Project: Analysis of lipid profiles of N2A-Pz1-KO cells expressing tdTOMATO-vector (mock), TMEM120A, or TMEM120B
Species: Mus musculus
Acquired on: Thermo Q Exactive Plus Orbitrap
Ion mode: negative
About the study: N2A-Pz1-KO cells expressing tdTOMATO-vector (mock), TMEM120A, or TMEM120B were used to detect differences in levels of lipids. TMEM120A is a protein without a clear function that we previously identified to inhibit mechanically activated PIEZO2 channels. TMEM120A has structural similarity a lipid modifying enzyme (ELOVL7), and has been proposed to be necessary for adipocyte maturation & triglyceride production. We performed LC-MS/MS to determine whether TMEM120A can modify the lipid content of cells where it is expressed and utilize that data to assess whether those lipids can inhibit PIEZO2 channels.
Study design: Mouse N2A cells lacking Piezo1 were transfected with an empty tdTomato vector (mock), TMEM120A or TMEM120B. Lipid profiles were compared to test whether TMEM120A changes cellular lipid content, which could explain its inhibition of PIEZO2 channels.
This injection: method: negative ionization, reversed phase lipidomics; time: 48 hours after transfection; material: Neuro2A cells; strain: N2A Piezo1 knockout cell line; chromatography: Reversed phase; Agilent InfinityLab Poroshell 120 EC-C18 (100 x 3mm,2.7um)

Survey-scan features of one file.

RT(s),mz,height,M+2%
1295,447.9594,7.4e4,-
1295,501.2421,9.5e4,-
1296,203.0234,2.6e5,-
1296,420.2425,6.8e4,-
1296,593.0605,6.8e4,-
1297,507.0003,1.0e5,-
1298,427.0474,7.2e4,-
1299,286.0391,1.4e5,-
1300,347.0513,4.2e5,-
1302,204.0359,4.7e5,-
1302,286.0032,5.6e4,-
1303,452.0164,1.6e5,-
1305,257.2399,9.1e4,-
1306,241.2174,2.4e5,-
1306,426.9946,6.3e4,-
1307,338.9372,6.1e4,-
1308,345.0442,1.3e5,-
1309,286.0392,1.3e5,-
1309,291.9888,6.6e4,-
1309,204.0359,4.4e5,-
1310,241.2174,2.0e5,-
1310,338.2394,1.8e5,-
1311,370.0133,1.9e5,-
1312,234.9759,7.2e4,-
1314,263.0412,1.6e5,-
1317,534.0191,9.3e4,-
1318,239.1291,6.4e4,-
1322,369.9975,7.5e4,-
1322,589.0035,6.5e4,-
1324,283.0287,4.8e5,-
1324,519.1491,1.8e5,-
1324,497.1673,2.9e5,12
1324,307.9977,2.0e5,-
1324,483.1516,7.6e4,-
1324,616.0230,7.3e4,-
1325,204.0360,3.0e5,-
1325,375.9850,8.0e4,-
1326,257.2399,6.4e4,-
1327,353.0231,1.2e5,-
1327,457.9882,8.1e4,-
1328,449.0419,5.6e5,-
1328,526.9877,2.4e5,-
1328,517.0292,1.5e5,-
1328,364.9788,1.4e5,-
1328,225.9947,1.2e5,-
1328,512.9722,1.1e5,-
1328,430.9691,9.9e4,-
1328,348.9661,9.7e4,-
1328,539.9910,7.7e4,-
1329,444.9849,3.5e5,32
1329,681.0373,8.9e4,-
1329,621.9948,6.5e4,-
1330,599.0324,1.4e5,-
1330,763.0414,9.2e4,-
1330,758.9854,7.2e4,-
1330,227.0542,7.1e4,-
1330,676.9807,6.6e4,-
1330,601.1523,6.5e4,-
1330,531.0447,3.8e5,6
1330,390.0007,3.8e5,-
1330,695.0528,2.5e5,-
1330,554.0071,2.2e5,-
1330,608.9909,2.1e5,-
1330,690.9961,1.7e5,-
1330,435.0264,1.3e5,-
1330,636.0101,1.3e5,-
1330,528.9847,8.7e4,-
1330,718.0146,8.6e4,-
1330,594.9755,8.3e4,-
1330,769.0128,8.3e4,-
1330,859.0610,6.8e4,-
1331,362.9818,4.8e5,-
1331,217.0031,3.8e5,-
1331,613.0486,3.3e5,-
1331,431.3372,1.3e5,-
1331,282.9758,9.8e4,-
1331,348.0289,8.6e4,-
1331,610.9883,7.5e4,-
1331,855.0051,7.0e4,-
1332,472.0038,2.9e5,-
1332,280.9787,2.7e5,-
1332,777.0569,1.6e5,-
1332,341.1089,1.6e5,-
1332,773.0007,1.0e5,-
1332,430.0321,8.1e4,-
1332,947.0370,7.2e4,-
1332,512.0351,5.6e4,-
1333,783.0286,3.3e5,-
1333,401.1302,2.2e5,-
1333,483.1332,1.7e5,-
1333,605.0040,1.7e5,-
1333,307.0271,1.7e5,-
1333,523.0010,1.5e5,-
1333,687.0088,1.5e5,-
1333,961.0528,1.2e5,-
1333,895.0224,9.4e4,-
1333,225.0244,8.2e4,-
1334,865.0328,1.6e5,-
1334,440.9981,1.4e5,-
1334,305.0136,8.8e4,-
1334,579.0050,8.8e4,-
1334,322.9952,7.2e4,-
1334,732.0172,7.0e4,-
1334,692.9927,6.7e4,-
1335,879.0482,3.2e5,-
1335,209.0045,2.5e5,-
1335,511.0174,2.3e5,-
1335,813.0179,1.7e5,-
1335,388.9845,1.3e5,-
1335,648.0468,7.4e4,-
1335,799.0020,6.9e4,-
1335,306.9814,6.2e4,-
1335,433.0193,6.2e4,-
1335,921.0351,5.9e4,-
1335,567.0065,5.9e5,8
1335,649.0095,4.1e5,7
1335,203.0233,3.3e5,-
1335,593.0206,2.6e5,-
1335,675.0255,2.2e5,-
1335,529.0377,1.9e5,-
1335,358.9949,1.7e5,-
1335,757.0296,1.7e5,-
1335,611.0416,1.6e5,-
1335,552.9903,1.5e5,-
1335,470.9876,1.4e5,-
1335,716.9983,1.3e5,-
1335,743.0119,8.9e4,-
1335,661.0081,8.9e4,-
1335,839.0340,8.5e4,-
1336,447.0349,4.0e5,15
1336,731.0137,3.2e5,-
1336,282.9483,2.6e5,-
1336,320.0340,2.1e5,-
1336,402.0372,1.6e5,-
1336,364.9514,1.5e5,-
1336,446.9545,1.5e5,-
1336,634.9941,1.5e5,-
1336,260.0752,1.4e5,-
1336,528.9574,1.2e5,-
1336,894.6242,1.1e5,-
1336,693.0457,7.5e4,-
1336,866.5932,6.9e4,-
1336,276.9919,6.8e4,-
1336,730.0506,5.9e4,-
1336,582.9804,5.9e4,-
1336,418.9742,5.7e4,-
1337,365.0317,5.0e5,14
1337,202.0266,3.1e5,-
1337,200.9453,2.4e5,-
1337,872.6430,1.9e5,-
1337,627.0193,1.4e5,-
1337,484.0402,1.3e5,-
1337,238.9941,1.2e5,-
1337,566.0436,1.0e5,-
1337,709.0233,9.0e4,-
1337,238.0311,8.2e4,-
1337,892.5334,8.2e4,-
1337,838.5650,7.8e4,-
1337,610.9612,7.6e4,-
1337,342.0782,6.1e4,-
1337,692.9655,5.6e4,-
1338,810.5293,2.0e5,-
1338,284.0290,8.8e4,-
1338,842.5966,8.1e4,-
1341,218.0314,1.5e5,-
1341,844.6121,1.5e5,-
1341,816.5791,1.0e5,-
1341,873.6464,9.0e4,-
1341,814.5638,7.3e4,-
1342,219.0278,1.2e5,-
1342,834.5316,9.8e4,-
1342,217.0350,6.2e4,-
1343,457.2474,7.6e4,-
1343,788.5480,4.6e5,12
1343,482.7568,1.5e5,-
1343,484.2712,1.2e5,-
1343,817.5823,5.6e4,-
1344,471.2632,1.9e5,-
1344,470.7568,1.2e5,-
1344,836.5501,8.6e4,-
1344,481.2473,5.9e4,-
1345,760.5171,1.1e5,-
1345,483.7648,9.4e4,-
1345,786.5324,7.3e4,-
1345,482.2551,2.7e5,-
1346,471.7647,1.0e5,-
1346,220.9962,9.4e4,-
1346,483.2635,1.5e5,-
1346,338.1322,5.7e4,-
1347,470.2551,2.3e5,-
1347,965.5213,6.3e4,-
1349,202.9877,8.1e4,-
1349,232.9757,1.3e5,-
1349,484.7726,6.3e4,-
1350,203.0234,3.5e5,-
1350,818.3110,1.7e5,-
1354,203.0233,4.3e5,-
1354,202.9877,1.7e5,-
1357,441.0181,8.7e4,-
1358,218.9991,1.2e5,-
1359,234.9760,2.4e5,5
1359,254.9495,6.3e4,-
1360,202.9876,2.3e5,-
1361,234.9759,2.3e5,6
1361,359.0149,2.7e5,-
1361,217.0075,9.7e4,-
1361,232.0141,8.7e4,-
1362,232.9756,5.3e5,-
1362,218.9991,1.1e5,-
1362,217.0087,1.1e5,-
1362,614.9853,7.9e4,-
1363,219.0074,2.2e5,-
1364,202.0267,3.1e5,-
1364,202.9876,2.6e5,-
1364,235.9738,1.6e5,-
1364,532.9816,7.1e4,-
1364,231.9787,6.9e4,-
1365,258.9873,7.3e4,-
1365,220.9960,3.9e5,-
1366,696.9894,5.8e4,-
1367,236.9714,9.2e4,-
1368,223.0203,5.0e5,-
1372,223.0204,5.1e5,-
1373,218.9991,1.2e5,-
1375,216.9976,9.4e4,-
1375,244.9654,7.0e4,-
1376,240.9698,1.8e5,-
1376,234.9760,1.7e5,-
1376,258.9873,1.1e5,-
1378,202.9876,2.4e5,-
1379,240.9698,1.6e5,-
1380,221.0248,1.5e5,-
1381,202.9876,2.1e5,-
1381,216.9980,8.3e4,-
1382,227.0134,1.8e5,-
1386,221.0248,2.0e5,-
1388,202.0280,1.6e5,-
1388,202.9876,2.0e5,-
1389,203.0233,1.8e5,-
1389,240.9698,1.6e5,-
1391,216.9977,6.9e4,-
1394,240.9698,1.5e5,-
1395,216.9976,6.5e4,-
1396,221.0248,2.7e5,-
1396,202.9876,1.9e5,-
1396,203.0233,1.6e5,-
1396,218.9991,8.4e4,-
1399,203.0233,1.8e5,-
1399,202.0265,1.5e5,-
1399,249.9783,9.1e4,-
1401,240.9698,1.6e5,-
1404,202.9876,2.0e5,-
1404,240.9698,1.4e5,-
1404,225.0170,2.0e5,-
1405,216.9980,6.0e4,-
1405,240.9698,1.8e5,-
1406,227.0134,2.4e5,-
1406,234.9759,1.0e5,-
1412,218.9723,8.1e4,-
1412,234.9760,1.0e5,-
1413,227.0134,2.4e5,-
1416,218.9723,8.4e4,-
1417,217.0085,7.1e4,-
1420,202.9876,1.9e5,-
1420,225.0170,2.4e5,-
1422,203.0232,1.6e5,-
1423,227.0133,2.4e5,-
1423,240.9698,1.4e5,-
1423,216.9978,7.5e4,-
1423,294.9540,5.8e4,-
1428,227.0133,2.4e5,-
1428,202.9876,1.8e5,-
1428,203.0232,1.6e5,-
1428,216.9976,7.4e4,-
1433,202.9876,1.8e5,-
1433,240.9698,1.2e5,-
1434,227.0134,2.4e5,-
1435,220.9960,2.4e5,-
